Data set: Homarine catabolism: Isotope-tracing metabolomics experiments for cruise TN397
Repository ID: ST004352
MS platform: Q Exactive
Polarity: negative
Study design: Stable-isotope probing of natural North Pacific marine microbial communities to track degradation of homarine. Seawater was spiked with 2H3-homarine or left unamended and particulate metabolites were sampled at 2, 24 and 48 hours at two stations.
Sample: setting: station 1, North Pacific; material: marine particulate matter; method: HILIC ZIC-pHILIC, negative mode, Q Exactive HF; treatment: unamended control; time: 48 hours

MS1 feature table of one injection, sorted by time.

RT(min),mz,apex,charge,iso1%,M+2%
13.90,120.019,1.1e5,-,-,-
13.90,158.046,1.1e5,-,-,-
13.90,135.067,1.0e5,-,-,-
13.90,201.078,1.0e5,-,-,-
13.90,179.056,9.7e4,-,-,-
13.90,151.062,9.6e4,-,-,-
13.90,165.078,9.5e4,-,-,-
13.90,93.045,9.2e4,-,-,-
13.90,84.027,9.0e4,-,-,-
13.90,174.078,8.8e4,-,-,-
13.90,150.030,8.8e4,-,-,-
13.90,115.014,8.6e4,-,-,-
13.90,214.081,8.6e4,-,-,-
13.90,135.030,8.5e4,-,-,-
13.90,178.062,8.2e4,-,-,-
13.90,216.089,8.1e4,-,-,-
13.90,162.078,7.9e4,-,-,-
13.90,146.055,7.9e4,-,-,-
13.90,129.030,7.1e4,-,-,-
13.90,85.040,7.0e4,-,-,-
13.90,151.051,6.8e4,-,-,-
13.90,116.034,6.8e4,-,-,-
13.90,203.093,6.6e4,-,-,-
13.90,158.035,5.3e4,-,-,-
13.90,117.045,5.2e4,-,-,-
13.90,119.035,5.0e4,-,-,-
13.90,159.030,5.0e4,-,-,-
13.90,137.054,4.6e4,-,-,-
13.90,99.055,4.2e4,-,-,-
13.91,191.093,5.8e4,-,-,-
13.91,115.050,4.8e4,-,-,-
13.93,61.036,8.2e4,-,-,-
13.93,167.057,4.5e4,-,-,-
13.95,213.074,8.6e4,-,-,-
13.99,102.988,4.1e4,-,-,-
13.99,112.985,4.0e4,-,-,-
14.01,133.984,1.6e5,-,-,-
14.02,214.081,8.5e4,-,-,-
14.02,61.005,7.9e4,-,-,-
14.02,99.008,3.7e4,-,-,-
14.05,198.956,4.8e4,-,-,-
14.07,201.078,5.6e4,-,-,-
14.07,115.029,5.1e4,-,-,-
14.07,256.947,4.9e4,-,-,-
14.07,142.040,4.8e4,-,-,-
14.07,239.106,4.5e4,-,-,-
14.08,61.017,3.4e5,-,-,-
14.08,141.030,3.9e4,-,-,-
14.10,148.961,2.1e5,-,-,-
14.12,115.014,3.9e4,-,-,-
14.13,61.001,3.6e5,-,-,-
14.13,61.036,8.3e4,-,-,-
14.13,91.039,4.9e4,-,-,-
14.13,193.073,4.0e4,-,-,-
14.18,172.976,7.8e4,-,-,-
14.18,143.070,3.8e4,-,-,-
14.18,146.054,3.7e4,-,-,-
14.22,216.089,7.7e4,-,-,-
14.22,196.062,3.9e4,-,-,-
14.24,76.990,3.4e5,-,-,-
14.24,112.014,5.2e4,-,-,-
14.24,211.912,4.5e4,-,-,-
14.24,102.988,4.1e4,-,-,-
14.25,206.952,1.0e5,-,-,-
14.25,93.019,3.9e4,-,-,-
14.27,75.993,3.0e5,-,-,-
14.27,113.023,3.9e4,-,-,-
14.29,190.974,1.7e5,-,-,-
14.29,129.091,1.4e5,-,-,-
14.29,205.035,5.0e4,-,-,-
14.29,183.067,4.6e4,-,-,-
14.29,115.050,3.8e4,-,-,-
14.30,82.040,4.6e5,-,-,-
14.30,76.987,2.5e5,-,-,-
14.30,259.023,5.6e4,-,-,-
14.30,191.093,5.4e4,-,-,-
14.30,283.638,4.3e4,-,-,-
14.30,165.040,4.1e4,-,-,-
14.33,61.001,4.5e5,-,-,-
14.33,200.986,1.5e5,-,-,-
14.33,132.019,4.5e4,-,-,-
14.35,72.008,8.4e4,-,-,-
14.35,61.027,7.4e4,-,-,-
14.35,79.029,4.5e4,-,-,-
14.35,126.030,4.2e4,-,-,-
14.35,115.014,3.8e4,-,-,-
14.36,94.040,4.1e4,-,-,-
14.38,146.054,5.1e4,-,-,-
14.38,61.043,5.1e4,-,-,-
14.39,192.972,8.0e4,-,-,-
14.39,188.057,5.0e4,-,-,-
14.39,116.034,4.4e4,-,-,-
14.39,158.072,3.7e4,-,-,-
14.41,223.046,7.0e4,-,-,-
14.41,162.078,4.5e4,-,-,-
14.44,94.963,4.2e4,-,-,-
14.46,156.056,4.4e4,-,-,-
14.56,87.008,1.3e5,-,-,-
14.56,214.081,9.8e4,-,-,-
14.58,149.046,1.7e5,-,-,-
14.58,249.970,1.1e5,-,-,-
14.59,105.045,3.3e5,-,-,-
14.59,137.940,3.0e5,-,-,-
14.61,118.941,3.0e5,-,-,-
14.61,226.054,2.7e5,-,-,-
14.64,110.035,5.0e5,-,-,-
14.64,61.115,4.0e5,-,-,-
14.65,87.044,4.9e5,-,-,-
14.65,505.857,4.4e5,-,-,-
14.68,124.954,4.7e5,-,-,-
14.68,101.060,4.5e5,-,-,-
14.68,99.019,3.8e5,-,-,-
14.70,81.952,4.7e5,-,-,-
14.73,96.888,4.3e5,-,-,-
14.73,73.028,3.9e5,-,-,-
14.74,226.915,3.3e5,-,-,-
14.76,88.003,4.9e5,-,-,-
14.76,97.030,3.7e5,-,-,-
14.76,124.009,3.5e5,-,-,-
14.79,143.107,3.7e5,-,-,-
14.82,101.023,3.2e5,-,-,-
14.83,117.018,3.7e5,-,-,-
14.85,84.008,3.5e5,-,-,-
14.87,111.055,4.9e5,-,-,-
14.87,232.874,3.4e5,-,-,-
14.87,107.024,3.3e5,-,-,-
14.87,69.008,2.8e5,-,-,-
14.87,157.051,2.8e5,-,-,-
14.87,213.073,2.4e5,-,-,-
14.87,138.066,2.3e5,-,-,-
14.90,87.044,4.3e5,-,-,-
14.90,107.043,4.1e5,-,-,-
14.90,87.008,2.8e5,-,-,-
14.90,100.959,2.4e5,-,-,-
14.91,95.024,3.8e5,-,-,-
14.91,138.937,3.8e5,-,-,-
14.91,91.021,3.6e5,-,-,-
14.93,108.019,3.6e5,-,-,-
14.93,177.078,2.4e5,-,-,-
14.93,144.056,2.1e5,-,-,-
14.93,95.979,1.6e5,-,-,-
14.97,122.035,4.6e5,-,-,-
14.97,175.062,3.3e5,-,-,-
14.97,159.067,3.3e5,-,-,-
14.97,67.029,2.5e5,-,-,-
14.97,124.007,1.3e5,-,-,-
14.99,173.083,1.9e5,-,-,-
15.00,97.010,3.8e5,-,-,-
15.00,215.074,2.2e5,-,-,-
15.00,255.233,1.6e5,-,-,-
15.00,124.054,1.1e5,-,-,-
15.02,118.941,3.8e5,-,-,-
15.02,138.019,1.1e5,-,-,-
15.04,214.080,1.0e5,-,-,-
15.05,76.969,1.8e5,-,-,-
15.07,154.965,2.2e5,-,-,-
15.07,160.051,1.5e5,-,-,-
15.07,61.004,1.1e5,-,-,-
15.07,119.060,9.8e4,-,-,-
15.07,138.030,7.9e4,-,-,-
15.08,87.019,1.2e5,-,-,-
15.08,283.265,1.1e5,-,-,-
15.10,103.998,7.0e4,-,-,-
15.13,191.019,1.6e5,-,-,-
15.13,112.014,8.1e4,-,-,-
15.13,196.062,5.2e4,-,-,-
15.13,228.070,4.9e4,-,-,-
15.15,214.081,1.1e5,-,-,-
15.15,162.078,5.6e4,-,-,-
15.16,184.976,8.9e4,-,-,-
15.18,128.967,2.2e5,-,-,-
15.21,176.932,5.7e4,-,-,-
15.23,61.004,7.5e4,-,-,-
15.24,92.959,8.5e4,-,-,-
15.24,82.960,5.0e4,-,-,-
15.26,194.906,4.8e4,-,-,-
15.27,79.029,4.3e4,-,-,-
15.29,151.039,4.6e4,-,-,-
15.29,85.040,3.9e4,-,-,-
15.31,237.124,5.6e4,-,-,-
15.37,133.984,8.5e4,-,-,-
15.37,146.054,5.0e4,-,-,-
15.37,99.008,4.7e4,-,-,-
15.37,61.037,4.4e4,-,-,-
15.39,93.028,4.0e4,-,-,-
15.43,93.045,4.6e4,-,-,-
15.45,82.029,3.7e5,-,-,-
15.45,210.078,5.1e4,-,-,-
15.46,61.002,2.1e5,-,-,-
15.46,107.037,5.7e4,-,-,-
15.46,102.055,5.2e4,-,-,-
15.46,114.055,4.5e4,-,-,-
15.46,204.089,3.9e4,-,-,-
15.46,149.054,3.8e4,-,-,-
15.50,61.018,3.8e5,-,-,-
15.50,194.930,1.2e5,-,-,-
15.50,132.019,4.1e4,-,-,-
15.51,159.030,4.1e4,-,-,-
15.51,205.073,3.9e4,-,-,-
15.53,61.004,7.3e4,-,-,-
15.53,162.078,5.6e4,-,-,-
15.53,68.024,4.6e4,-,-,-
15.53,195.931,3.9e4,-,-,-
15.54,90.009,2.5e5,-,-,-
15.54,93.019,4.7e4,-,-,-
15.56,201.078,8.1e4,-,-,-
15.56,151.062,5.3e4,-,-,-
15.56,191.057,4.3e4,-,-,-
15.57,122.035,4.1e5,-,-,-
15.57,94.004,9.9e4,-,-,-
15.57,203.093,6.8e4,-,-,-
15.57,178.062,5.7e4,-,-,-
15.57,117.091,5.7e4,-,-,-
15.57,142.040,5.3e4,-,-,-
15.57,79.029,4.9e4,-,-,-
15.57,115.050,4.8e4,-,-,-
15.57,169.051,4.5e4,-,-,-
15.57,124.059,4.1e4,-,-,-
15.59,147.056,3.7e4,-,-,-
15.61,61.027,8.1e4,-,-,-
15.62,150.959,3.8e4,-,-,-
15.67,126.030,3.7e4,-,-,-
15.69,122.035,4.0e5,-,-,-
15.69,213.074,8.9e4,-,-,-
15.69,174.078,4.8e4,-,-,-
15.69,147.030,4.6e4,-,-,-
15.69,158.072,4.4e4,-,-,-
15.69,193.073,3.8e4,-,-,-
15.70,133.984,1.3e5,-,-,-
15.70,61.027,7.8e4,-,-,-
15.72,175.024,2.1e5,-,-,-
15.72,165.041,4.0e4,-,-,-
15.73,122.071,4.3e4,-,-,-
15.75,102.988,4.6e4,-,-,-
15.75,96.970,4.3e4,-,-,-
15.75,94.956,4.1e4,-,-,-
15.75,143.035,3.9e4,-,-,-
15.77,61.998,9.1e4,-,-,-
15.77,209.009,4.3e4,-,-,-
15.78,91.039,5.2e4,-,-,-
15.78,103.014,4.6e4,-,-,-
15.78,151.039,4.1e4,-,-,-
15.80,115.075,3.8e5,-,-,-
15.80,80.024,4.5e4,-,-,-
15.81,155.036,5.1e4,-,-,-
15.81,126.030,4.2e4,-,-,-
15.81,124.014,3.7e4,-,-,-
15.83,150.959,3.8e4,-,-,-
15.84,97.972,4.5e4,-,-,-
15.84,93.045,4.0e4,-,-,-
15.86,83.993,5.1e4,-,-,-
15.88,105.045,3.8e5,-,-,-
15.88,90.009,3.7e5,-,-,-
15.88,61.027,8.0e4,-,-,-
15.88,238.870,5.7e4,-,-,-
15.88,210.078,5.6e4,-,-,-
15.88,252.921,5.3e4,-,-,-
15.88,188.057,5.1e4,-,-,-
15.88,200.057,4.3e4,-,-,-
15.88,199.074,3.8e4,-,-,-
15.89,183.067,5.8e4,-,-,-
15.89,115.029,4.3e4,-,-,-
15.89,108.044,4.0e4,-,-,-
15.89,61.008,4.0e4,-,-,-
15.91,237.871,5.9e4,-,-,-
15.91,185.083,5.6e4,-,-,-
15.92,66.009,4.6e5,-,-,-
15.92,121.040,2.8e5,-,-,-
15.92,116.024,1.9e5,-,-,-
15.92,160.051,1.5e5,-,-,-
15.92,104.024,9.9e4,-,-,-
15.92,79.029,8.1e4,-,-,-
15.92,115.014,7.9e4,-,-,-
15.92,174.067,7.8e4,-,-,-
15.92,179.057,7.3e4,-,-,-
15.92,146.054,7.3e4,-,-,-
15.92,191.057,6.9e4,-,-,-
15.92,240.871,6.6e4,-,-,-
15.92,137.054,6.3e4,-,-,-
15.92,149.054,6.0e4,-,-,-
15.92,158.072,6.0e4,-,-,-
15.92,159.030,5.7e4,-,-,-
15.92,225.089,5.6e4,-,-,-
15.92,94.040,5.5e4,-,-,-
15.92,164.065,5.0e4,-,-,-
15.92,97.003,5.0e4,-,-,-
15.92,84.044,4.9e4,-,-,-
15.92,148.062,4.8e4,-,-,-
15.92,176.082,4.6e4,-,-,-
15.92,162.030,4.5e4,-,-,-
15.92,117.045,4.4e4,-,-,-
15.92,154.061,4.1e4,-,-,-
15.94,204.089,5.4e4,-,-,-
15.94,123.030,4.4e4,-,-,-
15.95,122.024,4.9e4,-,-,-
15.95,203.093,4.5e4,-,-,-
15.95,119.035,4.5e4,-,-,-
15.95,61.043,4.4e4,-,-,-
15.95,85.003,4.0e4,-,-,-
15.97,134.981,1.5e5,-,-,-
15.97,61.004,5.2e4,-,-,-
15.97,112.985,3.9e4,-,-,-
15.98,122.035,3.8e5,-,-,-
15.98,214.081,7.8e4,-,-,-
15.98,147.030,5.9e4,-,-,-
15.98,142.040,5.1e4,-,-,-
15.98,143.035,5.0e4,-,-,-
15.98,234.872,4.8e4,-,-,-
15.98,196.062,4.7e4,-,-,-
16.00,199.170,4.3e4,-,-,-
16.00,132.019,3.9e4,-,-,-
16.03,61.037,5.3e4,-,-,-
16.11,211.912,4.6e4,-,-,-
16.14,134.894,7.2e4,-,-,-
16.16,179.057,4.1e4,-,-,-
16.19,172.957,3.8e4,-,-,-
16.20,61.037,6.7e4,-,-,-
16.22,174.078,4.1e4,-,-,-
16.22,112.985,3.7e4,-,-,-
16.23,61.027,7.1e4,-,-,-
16.23,162.078,5.6e4,-,-,-
16.23,84.044,4.3e4,-,-,-
16.23,154.061,3.7e4,-,-,-
16.23,97.003,3.7e4,-,-,-
16.26,61.017,4.3e5,-,-,-
16.26,196.062,3.7e4,-,-,-
16.28,102.988,5.4e4,-,-,-
16.28,99.044,4.5e4,-,-,-
16.34,113.023,4.1e4,-,-,-
16.34,226.918,3.8e4,-,-,-
16.36,180.077,4.1e4,-,-,-
16.37,80.011,4.0e4,-,-,-
16.42,211.912,4.0e4,-,-,-
16.45,122.035,3.9e5,-,-,-
16.45,93.045,5.6e4,-,-,-
16.45,83.993,5.2e4,-,-,-
16.47,176.057,4.4e4,-,-,-
16.47,198.956,4.1e4,-,-,-
16.48,82.029,4.2e5,-,-,-
16.48,121.051,2.9e5,-,-,-
16.48,61.998,9.6e4,-,-,-
16.50,93.000,5.8e4,-,-,-
16.50,119.035,4.2e4,-,-,-
16.51,61.002,2.0e5,-,-,-
16.51,94.992,4.6e4,-,-,-
16.54,122.024,4.1e4,-,-,-
16.56,143.035,4.8e4,-,-,-
16.56,205.073,4.5e4,-,-,-
16.56,243.100,3.9e4,-,-,-
16.58,122.035,4.3e5,-,-,-
16.58,179.057,4.9e4,-,-,-
16.59,134.894,4.3e5,-,-,-
16.59,98.955,3.4e5,-,-,-
16.59,136.939,3.1e5,-,-,-
16.59,80.916,2.3e5,-,-,-
16.59,78.918,1.7e5,-,-,-
16.59,136.891,1.3e5,-,-,-
16.59,92.049,1.3e5,-,-,-
16.59,158.035,3.9e4,-,-,-
16.61,133.984,1.8e5,-,-,-
16.61,208.950,4.3e4,-,-,-
16.62,119.035,4.8e4,-,-,-
16.62,151.039,4.6e4,-,-,-
16.62,237.124,4.2e4,-,-,-
16.64,94.963,5.4e4,-,-,-
16.65,214.081,1.1e5,-,-,-
16.65,210.059,1.0e5,-,-,-
16.65,228.070,6.3e4,-,-,-
16.65,94.992,5.1e4,-,-,-
16.65,61.008,4.8e4,-,-,-
16.67,159.030,5.7e4,-,-,-
16.67,199.170,5.7e4,-,-,-
16.67,149.054,4.9e4,-,-,-
16.67,83.993,4.8e4,-,-,-
16.68,91.021,2.8e5,-,-,-
16.68,102.055,6.4e4,-,-,-
16.70,188.057,6.6e4,-,-,-
16.70,213.089,5.7e4,-,-,-
16.70,117.045,4.7e4,-,-,-
16.70,176.046,3.8e4,-,-,-
16.70,283.637,3.8e4,-,-,-
16.71,205.159,5.8e4,-,-,-
16.73,61.027,9.7e4,-,-,-
16.74,82.960,5.8e4,-,-,-
16.79,165.041,4.5e4,-,-,-
16.79,144.019,3.9e4,-,-,-
16.81,76.990,4.5e5,-,-,-
16.81,148.062,4.5e4,-,-,-
16.81,243.100,4.1e4,-,-,-
16.82,137.035,1.5e5,-,-,-
16.82,89.013,1.3e5,-,-,-
16.84,81.045,5.0e5,-,-,-
16.84,116.024,1.6e5,-,-,-
16.84,96.056,1.5e5,-,-,-
16.84,154.061,6.3e4,-,-,-
16.84,115.050,5.2e4,-,-,-
16.84,146.054,5.1e4,-,-,-
16.84,85.040,5.0e4,-,-,-
16.84,93.020,4.7e4,-,-,-
16.84,176.082,4.5e4,-,-,-
